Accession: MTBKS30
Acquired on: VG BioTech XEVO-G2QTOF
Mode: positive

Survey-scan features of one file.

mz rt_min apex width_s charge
425.162 3.49 3.8e2 3 -
229.143 3.49 2.8e2 2 -
308.199 3.49 2.4e2 1 -
422.159 3.49 2.2e2 4 -
141.054 3.49 7.5e2 4 -
436.101 3.49 3.9e2 3 -
110.020 3.49 3.7e2 6 -
456.248 3.49 2.8e2 5 -
145.053 3.49 2.4e2 3 -
498.225 3.49 2.3e2 7 -
169.978 3.49 2.0e2 8 -
147.115 3.49 1.8e2 3 -
472.258 3.49 1.4e2 4 -
130.961 3.49 1.4e2 3 -
400.212 3.50 7.6e2 2 -
113.059 3.50 5.0e2 4 -
182.988 3.50 2.5e2 7 -
85.028 3.50 2.0e2 4 -
165.126 3.50 1.6e2 3 -
183.103 3.50 1.2e2 4 -
251.135 3.51 3.2e2 2 -
240.157 3.51 3.1e2 7 -
233.082 3.52 8.2e2 3 -
422.109 3.52 4.5e2 3 -
199.133 3.52 3.5e2 3 -
350.118 3.52 3.4e2 6 -
312.124 3.52 2.5e2 2 -
377.061 3.52 2.0e2 3 -
624.193 3.52 1.5e2 3 -
591.199 3.52 1.3e2 4 -
822.323 3.53 2.6e2 3 -
340.117 3.53 2.5e2 6 -
112.017 3.53 1.8e2 10 -
654.269 3.53 1.6e2 2 -
499.222 3.53 1.4e2 4 -
171.990 3.53 1.4e2 4 -
197.116 3.53 4.3e2 2 -
183.065 3.53 2.3e2 3 -
191.085 3.53 2.2e2 2 -
165.056 3.53 2.0e2 5 -
193.117 3.53 1.7e2 5 -
312.116 3.53 1.5e2 4 -
359.169 3.54 3.6e2 2 -
186.956 3.54 2.4e2 3 -
148.057 3.54 2.2e2 5 -
207.101 3.55 4.2e2 5 -
822.306 3.55 2.5e2 6 -
249.122 3.55 1.4e2 6 -
216.123 3.55 5.9e2 4 -
111.019 3.55 4.7e2 4 -
181.049 3.55 2.8e2 7 -
823.318 3.55 2.4e2 6 -
183.062 3.55 2.1e2 6 -
133.060 3.55 1.8e2 26 -
251.138 3.56 3.8e2 12 -
207.069 3.56 1.9e2 5 -
97.028 3.59 6.4e2 5 -
115.039 3.59 6.1e2 4 -
121.029 3.59 5.2e2 4 -
145.049 3.59 4.4e2 4 -
85.028 3.59 3.2e2 4 -
243.052 3.59 2.8e2 6 -
109.026 3.59 1.4e2 5 -
131.085 3.61 6.3e2 5 -
127.038 3.61 3.2e2 5 -
380.131 3.61 1.5e2 11 -
133.050 3.61 1.5e2 4 -
141.054 3.62 7.9e2 3 -
308.194 3.62 2.0e2 8 -
163.060 3.62 1.7e2 8 -
517.262 3.64 5.9e2 10 -
163.111 3.64 4.1e2 2 -
111.021 3.64 3.0e2 8 -
530.250 3.65 9.1e2 4 -
219.177 3.65 7.6e2 4 -
570.273 3.65 2.1e2 4 -
562.238 3.65 1.7e2 3 -
661.271 3.65 1.5e2 3 -
145.102 3.65 1.4e2 10 -
688.257 3.66 6.1e2 4 -
518.277 3.66 2.4e2 7 -
205.090 3.68 6.3e2 6 -
176.070 3.68 1.4e2 14 -
186.957 3.69 2.7e2 7 -
195.066 3.69 2.3e2 12 -
713.295 3.69 1.9e2 6 -
502.252 3.69 1.8e2 6 -
439.164 3.69 1.3e2 6 -
339.114 3.72 2.9e2 6 -
181.125 3.72 1.8e2 5 -
191.108 3.74 6.2e2 4 -
149.094 3.74 2.9e2 4 -
409.306 3.74 2.5e2 6 -
813.361 3.74 2.4e2 8 -
177.090 3.75 6.5e2 6 -
131.084 3.75 4.1e2 4 -
245.138 3.77 8.7e2 8 -
241.106 3.77 5.4e2 11 -
193.048 3.77 5.0e2 5 -
438.238 3.77 4.1e2 8 -
